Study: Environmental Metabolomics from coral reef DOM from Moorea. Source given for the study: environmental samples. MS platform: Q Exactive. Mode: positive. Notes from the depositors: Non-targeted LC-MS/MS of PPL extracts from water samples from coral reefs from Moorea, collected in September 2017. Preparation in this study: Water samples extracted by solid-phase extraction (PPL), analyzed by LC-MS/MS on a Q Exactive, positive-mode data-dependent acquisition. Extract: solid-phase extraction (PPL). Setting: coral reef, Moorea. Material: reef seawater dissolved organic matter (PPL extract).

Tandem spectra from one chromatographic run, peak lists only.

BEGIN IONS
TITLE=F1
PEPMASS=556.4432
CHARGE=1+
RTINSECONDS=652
85.101 167
87.044 50
89.060 999
97.101 46
111.117 33
117.091 65
133.086 560
177.113 203
257.248 81
301.274 43
371.228 55
539.416 107
END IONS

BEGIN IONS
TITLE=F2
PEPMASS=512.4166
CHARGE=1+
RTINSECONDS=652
85.101 158
87.044 40
89.060 999
97.101 47
111.117 34
117.091 53
133.086 560
177.113 168
221.139 32
257.248 85
301.274 51
327.202 79
495.390 143
END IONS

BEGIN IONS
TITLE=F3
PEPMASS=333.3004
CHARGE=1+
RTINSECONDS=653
81.070 47
85.101 546
89.060 999
95.086 49
99.117 30
105.070 43
107.070 56
107.086 42
109.102 37
119.086 40
121.101 36
131.086 30
133.086 224
133.101 44
135.117 40
145.102 44
147.117 38
149.133 33
151.097 604
159.117 38
161.133 40
173.133 42
187.148 36
213.165 33
227.180 38
283.242 166
301.216 73
END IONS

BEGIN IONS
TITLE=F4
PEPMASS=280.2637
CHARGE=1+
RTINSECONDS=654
79.054 105
81.070 790
83.086 537
91.054 103
93.070 208
95.086 940
97.065 127
97.101 436
100.076 175
105.070 134
107.086 221
109.101 659
111.081 140
111.117 126
114.092 190
119.086 190
121.101 285
123.117 378
125.096 103
128.107 142
133.101 276
135.117 257
137.133 171
142.123 101
147.117 242
149.133 236
151.148 143
161.133 229
163.148 199
165.164 167
175.148 188
179.180 133
189.164 126
245.227 720
263.237 999
280.264 648
END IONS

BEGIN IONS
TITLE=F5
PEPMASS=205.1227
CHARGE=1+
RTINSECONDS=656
91.054 72
105.070 14
107.049 12
113.964 20
115.054 15
117.070 15
119.050 15
119.086 11
121.065 163
129.070 11
131.050 40
132.057 90
133.065 25
135.044 17
135.081 59
144.057 111
145.065 81
146.073 22
147.081 235
148.052 37
149.060 112
155.086 15
157.065 16
158.073 175
159.081 332
160.089 16
161.060 12
161.096 81
162.068 31
163.076 216
172.089 213
175.112 49
187.112 185
205.123 999
END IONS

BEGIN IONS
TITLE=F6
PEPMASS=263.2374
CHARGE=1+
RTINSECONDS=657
79.055 99
81.070 610
83.086 89
91.054 71
93.070 120
95.086 635
97.065 34
97.101 48
99.080 40
105.070 59
107.086 118
109.101 401
111.080 30
113.096 41
119.086 98
121.101 155
123.117 217
133.102 133
135.117 100
137.133 115
147.117 91
149.133 93
151.148 82
161.133 107
163.148 91
165.164 74
175.148 109
189.164 69
245.227 280
263.237 999
END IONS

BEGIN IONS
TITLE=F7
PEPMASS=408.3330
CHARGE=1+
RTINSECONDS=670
85.101 62
87.044 49
89.060 169
117.055 999
161.081 46
163.097 61
223.118 162
257.247 34
END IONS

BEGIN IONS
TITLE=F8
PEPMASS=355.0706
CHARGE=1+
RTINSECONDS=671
81.070 43
91.058 972
95.086 40
114.074 75
262.253 36
268.979 184
285.010 999
303.020 128
337.284 50
355.071 923
END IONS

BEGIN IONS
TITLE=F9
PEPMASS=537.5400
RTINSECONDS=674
91.058 116
223.064 54
225.044 63
281.296 265
282.279 999
285.010 141
299.062 62
299.306 174
355.071 157
537.539 64
END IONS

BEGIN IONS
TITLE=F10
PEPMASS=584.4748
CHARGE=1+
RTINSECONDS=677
83.086 40
85.101 168
87.044 49
89.060 999
97.101 57
111.117 36
117.091 59
133.086 595
177.113 219
221.139 39
285.279 79
329.306 48
371.228 60
447.348 31
567.448 97
END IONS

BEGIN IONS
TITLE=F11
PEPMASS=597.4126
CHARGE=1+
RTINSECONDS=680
81.070 163
83.086 59
95.086 171
99.081 30
107.086 71
109.101 51
121.101 68
123.117 32
135.117 32
137.133 180
149.133 31
155.107 209
155.144 187
180.139 71
191.180 115
209.190 69
219.212 95
247.206 135
265.217 275
316.177 369
316.263 51
334.274 249
343.275 240
362.270 71
426.249 113
562.372 85
580.385 999
END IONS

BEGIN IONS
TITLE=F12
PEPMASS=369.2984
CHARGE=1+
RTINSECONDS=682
81.070 24
86.060 23
111.015 20
250.750 25
255.177 23
328.278 35
351.289 23
369.297 999
END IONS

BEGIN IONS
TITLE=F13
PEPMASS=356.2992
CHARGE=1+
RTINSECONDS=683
79.055 124
81.070 930
83.086 557
91.054 140
93.070 189
95.086 974
97.065 140
97.101 451
100.076 151
105.070 164
107.086 225
109.101 646
111.081 140
111.117 175
114.092 134
119.086 205
121.101 364
123.117 345
128.107 102
133.101 300
135.117 287
137.133 120
147.117 281
149.133 113
161.133 243
173.137 119
175.149 155
189.164 116
191.180 133
193.195 90
207.211 103
273.258 680
291.269 999
308.295 752
339.272 260
356.296 235
END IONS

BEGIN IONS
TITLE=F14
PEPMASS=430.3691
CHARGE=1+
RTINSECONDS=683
81.070 132
83.086 45
91.054 73
93.070 999
95.086 100
97.101 37
98.097 74
105.070 84
107.086 85
109.101 110
110.097 156
121.101 61
123.117 39
133.101 810
135.117 51
147.117 34
150.128 102
151.112 589
168.139 342
245.227 49
263.236 64
END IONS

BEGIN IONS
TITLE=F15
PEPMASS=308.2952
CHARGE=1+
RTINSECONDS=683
79.054 68
81.070 919
83.086 571
85.101 63
91.054 68
93.070 182
95.086 999
97.065 66
97.101 485
100.076 93
105.070 69
107.086 274
109.102 637
111.080 49
111.117 111
114.092 77
119.086 93
121.101 309
123.117 290
125.097 79
128.107 57
133.101 359
135.117 268
137.132 84
142.123 68
147.117 283
149.133 56
161.133 179
175.148 206
177.164 78
191.180 61
193.196 68
224.238 53
226.220 50
273.258 598
291.269 785
END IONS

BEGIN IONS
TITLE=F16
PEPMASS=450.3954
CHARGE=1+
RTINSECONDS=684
79.055 65
81.070 240
83.086 176
85.065 52
85.102 51
91.055 113
93.070 528
95.086 301
97.101 272
105.070 128
107.086 883
109.065 62
109.101 245
111.117 120
119.086 145
121.102 189
123.117 620
125.097 52
133.101 474
135.117 140
141.128 142
149.133 169
150.128 114
151.112 739
163.149 49
168.139 698
169.124 151
245.228 187
247.242 130
263.237 353
265.254 190
282.279 999
283.264 50
295.265 64
337.222 47
432.385 573
END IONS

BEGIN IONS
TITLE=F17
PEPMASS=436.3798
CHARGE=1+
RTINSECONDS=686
87.044 57
95.086 38
109.101 129
119.086 35
137.096 44
154.123 757
172.134 999
418.369 42
END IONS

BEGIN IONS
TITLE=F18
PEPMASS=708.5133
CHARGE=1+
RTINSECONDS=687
91.058 50
190.949 46
225.918 50
327.079 174
383.141 477
395.165 50
402.042 49
439.206 522
495.267 999
496.271 58
497.271 69
510.704 45
551.331 542
607.395 614
663.456 587
END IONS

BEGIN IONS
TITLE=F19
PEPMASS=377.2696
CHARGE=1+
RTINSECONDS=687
79.055 59
81.070 91
83.086 35
85.065 75
93.070 123
95.086 93
97.065 83
107.086 97
109.101 49
111.081 37
121.101 52
135.117 444
139.123 35
145.101 54
153.128 319
163.112 124
165.128 85
177.128 110
181.123 54
185.154 39
191.107 595
199.132 37
203.144 145
231.159 508
261.185 189
317.249 105
345.243 999
377.266 251
END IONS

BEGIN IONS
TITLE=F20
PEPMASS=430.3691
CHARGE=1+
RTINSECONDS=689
81.070 162
91.054 91
93.070 999
95.086 123
98.097 31
105.070 105
107.086 104
109.102 159
110.097 213
121.101 93
133.102 957
135.117 50
147.117 30
149.097 48
150.128 146
151.112 646
151.148 32
168.139 656
245.227 100
263.237 51
280.264 53
END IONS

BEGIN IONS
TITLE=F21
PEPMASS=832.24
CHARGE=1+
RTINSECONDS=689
91.058 489
114.074 38
149.046 191
167.056 332
221.085 169
225.043 195
239.096 471
268.979 46
281.051 111
285.010 447
299.062 874
303.022 32
344.977 118
355.071 999
359.030 298
373.083 94
415.037 125
418.996 48
429.089 42
547.114 30
END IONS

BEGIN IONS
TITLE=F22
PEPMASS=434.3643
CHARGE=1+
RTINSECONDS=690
95.086 158
97.101 59
140.107 348
142.123 50
152.107 110
153.111 55
172.134 999
402.337 65
END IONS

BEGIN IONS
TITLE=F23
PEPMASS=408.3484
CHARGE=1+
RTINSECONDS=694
84.081 72
112.076 970
126.092 129
144.102 999
144.139 87
END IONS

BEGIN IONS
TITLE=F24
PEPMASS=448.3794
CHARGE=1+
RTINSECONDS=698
81.070 33
95.086 43
109.101 84
119.086 33
154.123 452
186.149 999
398.342 32
416.353 67
END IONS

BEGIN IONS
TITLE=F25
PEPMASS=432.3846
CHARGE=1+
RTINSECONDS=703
81.070 82
83.086 39
91.054 76
93.070 999
95.086 36
97.101 38
98.097 70
105.070 64
107.086 57
109.102 43
110.097 171
133.101 769
150.128 122
151.112 564
168.139 362
247.242 40
265.253 40
282.279 145
END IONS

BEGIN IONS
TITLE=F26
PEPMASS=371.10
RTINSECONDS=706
91.058 973
114.074 106
268.979 155
285.010 999
299.061 125
303.021 136
355.071 549
END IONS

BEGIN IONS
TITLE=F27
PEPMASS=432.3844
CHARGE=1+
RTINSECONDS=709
81.070 74
83.086 35
91.054 73
93.070 999
95.086 45
97.101 39
98.097 42
105.070 65
107.086 52
109.101 52
110.097 162
133.101 794
135.117 30
150.128 124
151.112 607
168.139 408
247.242 49
265.253 42
282.279 172
END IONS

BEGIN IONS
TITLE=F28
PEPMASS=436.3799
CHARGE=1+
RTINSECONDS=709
95.086 202
97.101 108
123.081 43
140.107 518
172.134 999
END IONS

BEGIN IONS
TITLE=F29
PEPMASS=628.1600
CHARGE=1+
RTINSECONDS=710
75.026 33
91.058 916
107.052 104
114.074 65
149.045 300
167.056 751
223.064 196
225.044 319
227.023 86
237.080 44
239.059 50
239.095 122
241.038 66
259.049 33
268.978 52
281.051 103
282.994 77
283.030 99
285.010 391
297.047 192
297.082 36
299.062 999
313.076 50
341.018 31
342.999 36
344.977 31
355.071 456
359.029 391
371.066 997
400.986 45
418.996 247
445.086 34
475.004 326
493.017 93
563.073 145
END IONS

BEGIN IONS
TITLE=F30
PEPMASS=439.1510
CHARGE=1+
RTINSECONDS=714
371.164 999
END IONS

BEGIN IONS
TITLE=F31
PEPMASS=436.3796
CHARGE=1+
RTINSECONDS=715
81.070 88
89.060 39
95.086 266
97.101 113
123.081 37
140.107 445
154.159 81
172.134 977
172.170 999
END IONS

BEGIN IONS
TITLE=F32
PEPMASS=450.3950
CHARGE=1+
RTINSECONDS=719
95.086 37
109.101 108
137.096 37
154.123 638
186.149 999
418.369 40
END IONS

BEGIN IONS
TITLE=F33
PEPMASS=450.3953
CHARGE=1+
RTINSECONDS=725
95.086 32
109.101 110
137.096 42
154.123 628
186.149 999
END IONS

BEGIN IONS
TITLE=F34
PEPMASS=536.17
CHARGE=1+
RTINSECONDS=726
91.058 86
149.045 167
167.056 274
223.064 44
225.044 53
239.095 82
281.051 113
283.031 62
299.062 999
344.977 159
359.029 91
415.038 134
503.109 41
END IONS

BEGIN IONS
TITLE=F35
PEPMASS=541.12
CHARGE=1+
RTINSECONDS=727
91.057 57
93.054 20
149.045 20
151.041 17
167.056 48
168.057 31
169.052 70
170.053 20
171.049 7
225.063 7
227.042 9
240.096 12
241.094 9
242.094 8
283.049 11
284.050 13
285.049 7
286.028 10
299.063 31
300.063 81
301.060 175
302.060 191
303.058 113
304.059 81
347.976 34
348.974 23
349.974 25
362.029 9
363.028 12
364.026 12
371.165 7
418.036 23
419.034 14
420.032 61
508.103 24
541.122 999
END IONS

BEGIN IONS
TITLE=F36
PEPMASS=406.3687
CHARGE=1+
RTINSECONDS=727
81.070 31
91.054 153
93.070 266
95.086 40
110.097 51
119.086 753
125.096 63
136.112 999
142.123 31
151.112 308
168.139 398
256.264 99
374.343 68
END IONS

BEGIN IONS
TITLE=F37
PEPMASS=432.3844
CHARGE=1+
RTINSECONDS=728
81.070 43
91.054 206
93.070 390
95.086 58
107.086 47
110.097 37
119.086 825
121.101 32
125.096 33
136.112 999
138.128 53
151.112 379
168.139 380
400.358 105
END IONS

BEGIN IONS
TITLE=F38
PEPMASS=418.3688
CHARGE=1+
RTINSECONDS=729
81.070 71
83.086 41
91.054 142
93.070 445
95.086 204
97.101 37
109.102 108
110.097 66
111.081 52
119.086 343
136.112 329
137.096 204
154.123 999
247.243 34
282.280 120
END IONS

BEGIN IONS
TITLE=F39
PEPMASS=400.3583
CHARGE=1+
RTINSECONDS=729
91.054 100
93.070 95
119.086 999
136.112 331
END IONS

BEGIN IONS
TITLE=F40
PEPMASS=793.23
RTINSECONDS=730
91.058 806
114.073 72
149.045 72
167.056 191
223.064 220
224.066 91
225.044 247
226.044 93
237.080 206
238.081 73
268.979 91
269.978 59
285.010 705
286.011 307
297.084 66
298.347 336
299.062 423
300.062 281
303.021 65
342.997 31
355.071 999
356.071 945
359.029 392
360.031 269
371.102 221
372.103 162
373.082 105
374.084 84
429.090 157
430.090 198
447.347 34
513.437 33
END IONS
